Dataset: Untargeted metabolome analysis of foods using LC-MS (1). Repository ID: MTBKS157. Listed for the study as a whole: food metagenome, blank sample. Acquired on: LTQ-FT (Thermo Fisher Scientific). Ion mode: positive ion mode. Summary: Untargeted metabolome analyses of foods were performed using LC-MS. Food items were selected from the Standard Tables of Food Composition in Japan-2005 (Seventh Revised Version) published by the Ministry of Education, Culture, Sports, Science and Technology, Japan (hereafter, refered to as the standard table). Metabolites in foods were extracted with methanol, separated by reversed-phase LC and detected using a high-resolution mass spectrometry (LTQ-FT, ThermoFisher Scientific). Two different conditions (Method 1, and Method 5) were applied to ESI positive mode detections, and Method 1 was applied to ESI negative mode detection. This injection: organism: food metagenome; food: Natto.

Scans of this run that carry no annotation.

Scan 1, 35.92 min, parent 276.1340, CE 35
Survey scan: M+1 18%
strong (>30%): 205.0300
medium (5-30%): 230.1496 258.1367
weak (<5%): 187.0479 188.0572

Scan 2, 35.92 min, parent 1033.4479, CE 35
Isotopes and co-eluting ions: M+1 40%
strong (>30%): 772.3741 789.4373
medium (5-30%): 744.3770 771.3873 862.4041 1015.7729
weak (<5%): 537.5134 609.4844 625.6716 626.3963 658.3678 734.4101 754.3091 761.5273 807.6875 828.5717 854.3116 863.3920 886.4504 914.3470 997.5979 1014.8014

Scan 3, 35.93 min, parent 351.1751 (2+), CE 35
strong (>30%): 202.9048 499.3436
medium (5-30%): 127.0484 165.9713 174.9538 185.0120 332.6074 333.4037 341.7011 342.3120
weak (<5%): 120.0117 157.0672 185.9329 253.1262 263.1919 305.1171 315.6616

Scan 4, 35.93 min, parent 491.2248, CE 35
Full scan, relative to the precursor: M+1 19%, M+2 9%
strong (>30%): 263.1450 474.1635
medium (5-30%): 229.1040 326.2585 457.2422 472.1958 473.2338
weak (<5%): 212.0034 230.1902 335.2685 344.2164 359.2617 456.3800 481.7066

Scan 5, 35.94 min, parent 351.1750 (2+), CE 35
strong (>30%): 202.9082 499.2747
medium (5-30%): 127.0410 166.1063 174.9677 184.9587 305.1125 332.6639 333.3540 341.6715
weak (<5%): 157.0751 186.0377 253.2639 263.1298 342.3161

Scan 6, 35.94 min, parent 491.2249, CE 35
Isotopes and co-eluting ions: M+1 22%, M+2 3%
strong (>30%): 263.1127 474.2659
medium (5-30%): 228.9869 326.1449 456.3646 457.3271 473.3286
weak (<5%): 212.0489 230.1339 344.3150 377.2897 446.2867 472.3381

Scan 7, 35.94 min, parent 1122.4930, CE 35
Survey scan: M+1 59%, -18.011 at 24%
strong (>30%): 720.3318 721.2811 738.2955 934.3948 1015.5337 1016.4489 1033.4324 1034.4612 1104.5004 1105.5095
medium (5-30%): 675.1685 703.3438 739.3624 899.3872 916.3740 917.3666 935.3442 989.4045 997.4077 998.3864 999.4777 1017.4631

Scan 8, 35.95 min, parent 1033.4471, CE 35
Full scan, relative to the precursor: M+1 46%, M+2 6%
strong (>30%): 772.3857 789.3376
medium (5-30%): 626.3112 658.1544 771.5471 862.3317 1015.4446
weak (<5%): 446.2469 480.3543 497.2506 609.3541 618.1979 641.3407 659.3056 744.4116 754.2321 761.5786 886.4891

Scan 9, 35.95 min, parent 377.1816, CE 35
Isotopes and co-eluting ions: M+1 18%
strong (>30%): 359.2104 360.1855
medium (5-30%): 195.1173 212.0517 263.2220
weak (<5%): 343.2067

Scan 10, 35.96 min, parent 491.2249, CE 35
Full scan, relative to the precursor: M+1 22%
strong (>30%): 263.1355 474.2764
medium (5-30%): 229.1341 326.1723 457.3190
weak (<5%): 456.3065 472.5558

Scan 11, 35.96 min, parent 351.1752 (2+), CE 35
strong (>30%): 202.9226 499.2833
medium (5-30%): 175.1021 184.9657 332.7241 341.8842
weak (<5%): 127.0709 157.0374 166.0552 253.2765 263.2465 305.0496 333.4242 500.3073

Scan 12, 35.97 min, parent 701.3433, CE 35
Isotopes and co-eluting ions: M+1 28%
strong (>30%): 235.1545 253.1265 466.3469 484.3614 682.4752 683.4396
medium (5-30%): 350.0405 371.1248 447.3084 449.1342 467.4353 485.4572 499.3549 544.1506 546.3762 592.6841 601.2932 602.2619 609.4911 665.6954 686.8719 691.6519

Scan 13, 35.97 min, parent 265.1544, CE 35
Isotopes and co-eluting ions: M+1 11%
strong (>30%): 165.9951
medium (5-30%): 219.0888 247.0854

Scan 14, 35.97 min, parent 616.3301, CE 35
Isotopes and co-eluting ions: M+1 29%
strong (>30%): 431.2980 442.2315 470.1995 598.3609
medium (5-30%): 201.1115 339.1093 357.1197 371.2278 396.1453 399.2763 424.1707 432.2426 443.2543 446.2809 452.2373 498.3058 499.3566 503.1075 509.3999 527.3609 580.3392 597.4274

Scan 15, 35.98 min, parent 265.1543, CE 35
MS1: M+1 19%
strong (>30%): 166.0792
medium (5-30%): 219.1395 247.0696
weak (<5%): 236.8516

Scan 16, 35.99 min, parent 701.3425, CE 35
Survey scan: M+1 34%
strong (>30%): 235.0897 253.1370 484.3841 682.4780 683.4792
medium (5-30%): 350.0765 352.2592 371.2316 421.0762 448.8036 466.3658 467.3909 485.5559 499.3699 544.3804 546.2961 571.4516 601.1281 601.9662 684.4169
weak (<5%): 634.0693 666.0356

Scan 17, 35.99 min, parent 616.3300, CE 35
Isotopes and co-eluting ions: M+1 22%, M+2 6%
strong (>30%): 399.3036 431.2587 442.2397 470.2041 598.3942
medium (5-30%): 201.0627 339.0899 354.2573 371.2274 425.2969 432.3882 443.2005 446.2094 452.2833 467.3687 481.2292 498.1754 499.3442 503.4678 509.3032 527.1942 597.4547

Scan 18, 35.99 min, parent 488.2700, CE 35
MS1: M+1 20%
strong (>30%): 246.1943 261.2214 341.2222 357.1277 470.2584 471.3249
medium (5-30%): 200.0835 212.0998 228.0005 229.0578 242.0487 243.0678 339.1728 340.2960 375.1732 399.2033 426.8796 442.3403 443.2755 452.3696 453.3249 478.8632

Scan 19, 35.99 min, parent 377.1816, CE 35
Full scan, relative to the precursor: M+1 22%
strong (>30%): 359.2271 360.1204
medium (5-30%): 195.0960 212.0197 263.1843
weak (<5%): 343.2344

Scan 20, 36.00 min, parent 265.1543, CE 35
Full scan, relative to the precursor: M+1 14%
strong (>30%): 166.0393
medium (5-30%): 219.1748 247.0894
weak (<5%): 236.9132

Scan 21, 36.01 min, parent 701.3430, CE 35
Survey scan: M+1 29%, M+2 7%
strong (>30%): 235.1599 253.0997 466.3459 484.3084 601.5960 682.4310 683.3618
medium (5-30%): 350.1431 371.2637 421.0521 449.2852 467.5408 485.4375 488.2752 499.2111 544.2918 546.3811 570.4323 600.7983 609.4509 665.7805 684.3051

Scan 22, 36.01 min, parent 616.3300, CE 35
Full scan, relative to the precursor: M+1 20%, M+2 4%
strong (>30%): 399.2214 431.2548 442.1814 470.2186 509.3193 598.3837
medium (5-30%): 339.1840 357.1407 371.1849 424.2532 425.3165 432.3769 443.2363 446.3228 452.3849 467.2258 481.2253 498.3936 499.2792 527.2765 580.4263 597.3934

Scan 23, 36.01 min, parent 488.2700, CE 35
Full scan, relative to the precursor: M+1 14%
strong (>30%): 228.0079 246.1476 341.1464 357.1966 470.1789 471.2756
medium (5-30%): 200.1791 212.1470 229.0479 242.0858 243.1307 261.2285 339.0666 358.1439 375.2566 399.1951 442.3503 443.3458 453.1495
weak (<5%): 312.9118 329.1326 369.1833

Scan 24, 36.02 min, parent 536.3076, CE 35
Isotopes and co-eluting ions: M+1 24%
strong (>30%): 260.1596 277.1100 390.1249
medium (5-30%): 249.0769 345.2333 421.1937 423.2997 477.4189 517.3271 518.2098 519.3091 526.6763 527.7401
weak (<5%): 229.1110 243.1305 294.2731 370.1854 468.5209 474.8866 482.7413 492.1072 523.9665

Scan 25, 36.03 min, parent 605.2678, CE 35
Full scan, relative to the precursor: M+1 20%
strong (>30%): 229.1285 343.1924 377.2799 587.4847 588.2994
medium (5-30%): 195.0498 212.0869 263.2147 308.1710 326.1865 359.2037 360.1581 423.2518 440.3302 473.2805 553.2614 554.4007 570.2524 571.2699 586.3953 596.0555
weak (<5%): 325.1603

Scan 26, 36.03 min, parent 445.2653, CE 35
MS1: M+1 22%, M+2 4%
strong (>30%): 261.1332 298.1355
medium (5-30%): 184.9980 253.1347 426.3468 427.2587
weak (<5%): 148.1535 156.9266 243.2372 399.2148 409.0356 435.8177

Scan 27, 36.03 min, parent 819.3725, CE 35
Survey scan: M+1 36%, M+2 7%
strong (>30%): 652.2502 670.1985 688.4101
medium (5-30%): 412.1301 466.1613 484.2403 523.2341 541.2469 553.2403 561.3493 571.1761 589.2441 624.1628 660.3783 687.6284 783.4357 800.6442 801.4529 809.8785
weak (<5%): 502.3325 595.7362 642.3512

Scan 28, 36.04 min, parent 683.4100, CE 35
strong (>30%): 358.1757
medium (5-30%): 226.0351 341.1862 454.2744 457.3683 550.5251 551.4337 568.3202 644.6743 664.4570 665.3215 666.4705
weak (<5%): 227.0893 426.3618 436.2410 486.4641 539.3831 572.6006 580.2278 583.3608 645.3557 670.5997

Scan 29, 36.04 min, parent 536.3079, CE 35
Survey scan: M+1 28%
strong (>30%): 260.1909 277.0736 390.1252
medium (5-30%): 249.1006 276.2431 345.1987 423.2320 444.3687 477.4901 518.1821 519.1801 526.7869
weak (<5%): 294.1201 295.1722 421.4815 429.8787 461.3480 473.3506 527.4374

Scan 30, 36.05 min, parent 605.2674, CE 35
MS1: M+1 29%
strong (>30%): 229.0072 343.1542 588.3135
medium (5-30%): 195.0994 211.9473 263.1756 325.1125 326.1525 359.4263 360.2902 377.3382 423.0927 440.1162 553.2347 560.4742 569.7795 570.4870 571.3290 586.5041 587.4705 596.5602
weak (<5%): 568.1190

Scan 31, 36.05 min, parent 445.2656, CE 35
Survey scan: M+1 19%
strong (>30%): 261.1433 298.1652
medium (5-30%): 185.0088 253.1412 313.1695 426.4248 427.4629
weak (<5%): 148.0534 157.0893 199.1709 217.1672 242.2018 278.1203 296.1273 346.1895 364.2673 374.0059 392.1223 410.2963 428.3847 436.4130

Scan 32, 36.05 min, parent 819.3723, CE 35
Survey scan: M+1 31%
strong (>30%): 652.1699 670.2401 688.3377
medium (5-30%): 484.1838 523.1779 541.2255 553.2679 561.3892 571.3000 589.3046 624.3141 783.3359 800.5184 801.4090
weak (<5%): 394.1901 412.1899 432.2858 442.1210 466.1441 634.2751 642.1646 810.2978

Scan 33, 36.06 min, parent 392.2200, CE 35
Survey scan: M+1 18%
strong (>30%): 183.1455 211.1142 226.9716
medium (5-30%): 199.1785 279.1794 295.1491 374.2186
weak (<5%): 166.0296 182.1716 243.0999 277.2327

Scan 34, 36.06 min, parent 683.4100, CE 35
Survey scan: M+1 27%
strong (>30%): 358.2070
medium (5-30%): 226.1234 341.2432 454.3174 457.3260 551.3384 568.2653 644.8175 665.4490 666.5295
weak (<5%): 227.0975 426.1919 436.2437 486.3221 550.3907 583.4499 601.2407 606.8630 638.8019 664.3650 670.7639 673.3552

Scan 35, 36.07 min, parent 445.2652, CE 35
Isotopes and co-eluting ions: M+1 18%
strong (>30%): 261.0785 298.1224
medium (5-30%): 184.9763 253.1197 426.2640 427.2452
weak (<5%): 218.2058 296.1086 313.2343 364.2451 409.3195 428.3279 435.7180 438.3915

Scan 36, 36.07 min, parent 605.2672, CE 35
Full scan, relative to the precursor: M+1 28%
strong (>30%): 229.1703 343.2236 588.2604
medium (5-30%): 194.8130 212.0573 263.1541 326.2001 359.2028 360.1862 377.2854 423.2300 440.3461 553.2536 570.3370 571.2885 586.2877 587.2542 595.5732
weak (<5%): 473.3010 554.2791 560.3528 568.2633

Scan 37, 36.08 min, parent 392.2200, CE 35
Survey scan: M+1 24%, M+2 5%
strong (>30%): 183.0634 210.9881 226.9964
medium (5-30%): 199.1854 279.1212 374.2563
weak (<5%): 166.1064 243.0573 277.0264 295.1252

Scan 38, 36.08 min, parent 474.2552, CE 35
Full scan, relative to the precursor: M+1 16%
strong (>30%): 247.0619 325.0394 343.0604 456.3253
medium (5-30%): 227.1340 297.2536 315.1516 326.1295 327.1877 410.0782 438.1378
weak (<5%): 228.0244 244.1599 248.1124 260.2191 281.1682 304.1754 359.1534 361.2624 411.2935 430.9235 465.0712

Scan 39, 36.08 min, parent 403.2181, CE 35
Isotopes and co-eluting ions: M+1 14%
strong (>30%): 286.0367 385.2345
medium (5-30%): 219.0533 258.1436 330.2905 346.1589 367.1720 390.9532 394.2498
weak (<5%): 231.0148 267.9698 269.1055 276.8234 284.3197 310.8146 352.8732 357.2804 359.7774 379.9348 385.9592

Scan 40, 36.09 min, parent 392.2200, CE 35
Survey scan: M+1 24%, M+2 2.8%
strong (>30%): 183.0932 211.0206 227.1456
medium (5-30%): 199.1631 279.2213 374.2142
weak (<5%): 182.1572 243.1126 277.2632 295.2058

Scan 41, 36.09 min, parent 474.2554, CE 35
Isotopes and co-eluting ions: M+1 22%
strong (>30%): 247.1479 325.0529 343.1364 456.2360
medium (5-30%): 226.9910 260.2084 297.2007 315.1779 326.1600 438.2357 455.3153
weak (<5%): 248.1157 261.2449 281.1374 327.1964 354.3600 359.1906 361.1042 410.0088 428.1650 464.9203

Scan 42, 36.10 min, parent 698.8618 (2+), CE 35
strong (>30%): 542.9703 599.9923 1084.6802
medium (5-30%): 496.2346 591.2023 633.4864 680.3113 681.3757 682.1915 690.1343 872.4160 1085.7180 1198.6663
weak (<5%): 313.0507 468.3836 534.3603 589.2744 624.6765 644.4886 649.5949 987.6265 1109.7037

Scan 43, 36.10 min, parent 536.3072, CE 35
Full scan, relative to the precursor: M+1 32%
strong (>30%): 260.1376 277.0193 390.1109
medium (5-30%): 249.1906 294.2208 345.2010 421.2257 423.3810 477.3157 518.3184 526.6844
weak (<5%): 370.3550 422.7645 426.2709 430.0910 444.2550 459.4911 477.9609 504.9254 519.3762 524.0097 527.4807

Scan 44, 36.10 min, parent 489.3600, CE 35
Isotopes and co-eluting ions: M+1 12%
strong (>30%): 243.0348 247.0808 358.2918 471.2895
medium (5-30%): 225.8842 229.2123 244.9920 307.2627 324.2176 330.1033 340.2740 341.1837 341.8704 376.2193 397.1927 425.1974 436.4820 443.3716 453.2430 454.1361 468.9762 480.2997

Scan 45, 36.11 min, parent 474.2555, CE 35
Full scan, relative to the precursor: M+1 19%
strong (>30%): 325.0790 343.1225 456.2103
medium (5-30%): 227.0251 247.1351 260.1049 297.1884 315.1439 326.1105 327.1099 359.1638 410.1556 438.1381
weak (<5%): 248.1030 254.9975 261.2421 281.2209 304.2358 361.4266 428.1367 457.2852 465.0496

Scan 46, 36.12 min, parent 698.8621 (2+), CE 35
strong (>30%): 542.9699 600.0128 1084.6744
medium (5-30%): 496.1612 591.1813 633.5334 680.2820 681.4822 872.4927 1085.5706 1198.6873
weak (<5%): 313.2751 468.2699 534.2280 582.8271 589.5340 592.0376 644.5506 649.6235 689.7375 987.5554 1199.7111

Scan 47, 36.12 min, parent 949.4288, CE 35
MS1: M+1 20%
strong (>30%): 518.2223 755.4045 756.3760 773.4090 931.4156
medium (5-30%): 500.1871 619.3600 642.3730 654.3170 660.3491 716.3638 738.1855 799.4481 800.3409 812.3947 817.5077 818.4232 830.4324 887.4635 913.3961 914.4203 930.2083

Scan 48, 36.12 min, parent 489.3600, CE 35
strong (>30%): 243.1571 245.1697 342.3027 358.1866 453.0744 471.2205 472.3153
medium (5-30%): 247.0711 324.2569 330.3092 340.3239 346.3306 357.3876 374.4354 396.8730 417.0589 425.4644 431.7080 437.9602 454.4262 480.3134 481.1711

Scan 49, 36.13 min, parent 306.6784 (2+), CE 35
strong (>30%): 261.0246 352.2210
medium (5-30%): 156.0510 233.1094 499.3084
weak (<5%): 253.1552 353.1351 360.2049 366.2859

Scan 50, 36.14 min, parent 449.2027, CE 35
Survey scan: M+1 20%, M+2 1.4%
strong (>30%): 187.0452 431.2298
medium (5-30%): 279.0873 360.1396
weak (<5%): 263.0149 267.1366 292.2484 334.3204 342.2179 413.0597 432.2962 439.9084

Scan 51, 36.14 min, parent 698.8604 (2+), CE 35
strong (>30%): 542.9750 599.9960 1084.6667
medium (5-30%): 496.1744 591.2819 624.7944 633.4062 681.3898 872.5067 1085.6230 1198.6311
weak (<5%): 313.2937 468.4482 534.1346 583.2180 589.5863 680.2331 682.0898 689.3184 690.2411 758.4655 1308.6952

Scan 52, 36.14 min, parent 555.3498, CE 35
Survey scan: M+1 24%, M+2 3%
strong (>30%): 244.1087
medium (5-30%): 343.1906 537.3061
weak (<5%): 227.1361 467.8736 538.3732 545.6814

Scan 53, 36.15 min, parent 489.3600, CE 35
strong (>30%): 342.2009 358.2588 471.2465
medium (5-30%): 242.9826 245.0042 246.3067 247.2375 261.0922 330.0896 335.9270 338.0346 341.1345 376.1120 425.3686 445.6696 450.0251 453.3945 460.2057 466.4125 472.3647 477.4945 480.3343

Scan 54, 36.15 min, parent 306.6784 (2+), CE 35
strong (>30%): 261.0538 352.2190
medium (5-30%): 156.0887 233.1594 253.2412 499.2907
weak (<5%): 247.0793 353.3286 360.2203

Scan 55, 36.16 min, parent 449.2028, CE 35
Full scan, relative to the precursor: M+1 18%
strong (>30%): 187.1232 431.0727
medium (5-30%): 279.1321 360.1328
weak (<5%): 263.1293 280.2366 341.7118 440.3170

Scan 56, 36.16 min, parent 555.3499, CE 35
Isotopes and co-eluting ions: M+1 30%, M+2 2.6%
strong (>30%): 244.1017
medium (5-30%): 343.2255 537.3945
weak (<5%): 227.1831

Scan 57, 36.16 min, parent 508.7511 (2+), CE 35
strong (>30%): 500.4283 716.4076
medium (5-30%): 284.1189 301.0662 358.7109 376.2059 491.6514 717.4235
weak (<5%): 214.1655 359.3444 417.6792 426.3923 454.3610 472.9360 483.2925 490.3454 492.3738 499.1432 619.4434 737.2729 754.4321 841.4299

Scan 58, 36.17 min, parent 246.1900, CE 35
strong (>30%): 85.9919 86.9784 200.1138 228.0944
medium (5-30%): 132.0050 133.0406 217.9555 237.1819
weak (<5%): 119.8652 209.1835 229.2173

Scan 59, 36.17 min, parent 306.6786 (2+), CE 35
strong (>30%): 261.1132 352.2118
medium (5-30%): 156.0040 233.1747 499.2895
weak (<5%): 253.1446 360.1130 385.3088

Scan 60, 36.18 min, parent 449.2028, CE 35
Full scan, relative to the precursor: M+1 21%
strong (>30%): 187.1311 431.2156
medium (5-30%): 279.1498 360.0965 430.3002
weak (<5%): 229.1452 263.0768 267.0721 280.2394 284.1796 292.2677 334.1373 341.9980 362.2197 432.3252 439.3180 440.0873
